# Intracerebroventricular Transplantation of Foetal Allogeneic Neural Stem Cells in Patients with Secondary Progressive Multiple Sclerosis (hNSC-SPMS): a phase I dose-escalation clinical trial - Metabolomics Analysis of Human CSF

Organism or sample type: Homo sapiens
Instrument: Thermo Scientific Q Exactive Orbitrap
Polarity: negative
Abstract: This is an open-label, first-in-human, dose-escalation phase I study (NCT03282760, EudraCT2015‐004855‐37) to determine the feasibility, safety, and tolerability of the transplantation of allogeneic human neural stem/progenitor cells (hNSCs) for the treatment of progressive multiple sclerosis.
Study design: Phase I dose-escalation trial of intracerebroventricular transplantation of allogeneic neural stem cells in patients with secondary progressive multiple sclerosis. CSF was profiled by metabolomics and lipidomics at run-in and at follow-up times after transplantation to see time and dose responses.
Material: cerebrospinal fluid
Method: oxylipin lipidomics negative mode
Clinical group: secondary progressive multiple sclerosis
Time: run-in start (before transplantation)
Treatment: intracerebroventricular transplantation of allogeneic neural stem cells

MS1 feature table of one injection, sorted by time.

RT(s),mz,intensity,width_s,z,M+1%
35,578.9529,1.5e5,2,-,-
35,194.9730,1.4e5,2,-,-
35,768.8991,1.4e5,2,-,-
35,433.8750,1.3e5,2,-,-
35,646.9399,1.3e5,2,-,-
35,442.9773,1.3e5,2,-,-
35,224.9989,1.2e5,4,-,-
35,462.8781,1.0e5,2,-,-
35,501.8628,1.0e5,2,-,-
35,714.9265,9.8e4,2,-,-
35,241.0915,8.6e4,3,-,-
35,666.8406,8.5e4,2,-,-
35,782.9133,8.2e4,2,-,-
35,668.8410,8.1e4,2,-,-
35,601.8511,8.0e4,2,-,-
35,239.0147,7.9e4,2,-,-
35,569.8503,7.6e4,2,-,-
35,600.8542,6.9e4,2,-,-
35,358.9586,6.9e4,2,-,-
35,669.8387,6.8e4,2,-,-
35,533.8644,5.8e4,2,-,-
35,365.9415,5.6e4,2,-,-
35,304.9479,5.3e4,2,-,-
35,737.8268,5.2e4,2,-,-
35,736.8285,5.0e4,2,-,-
35,439.8884,4.9e4,2,-,-
35,151.0113,4.0e4,2,-,-
35,260.9160,3.5e4,1,-,-
36,360.9740,2.9e5,3,-,-
36,632.9248,2.4e5,2,-,-
36,428.9613,2.2e5,2,-,-
36,564.9372,2.1e5,2,-,-
36,700.9124,1.9e5,2,-,-
36,213.0848,1.0e5,2,-,-
36,145.0971,9.8e4,3,-,-
36,349.0606,5.9e4,2,-,-
36,346.9584,5.6e4,1,-,-
36,546.8348,4.2e4,1,-,-
36,278.9710,4.0e4,2,-,-
36,145.0858,3.9e4,4,-,-
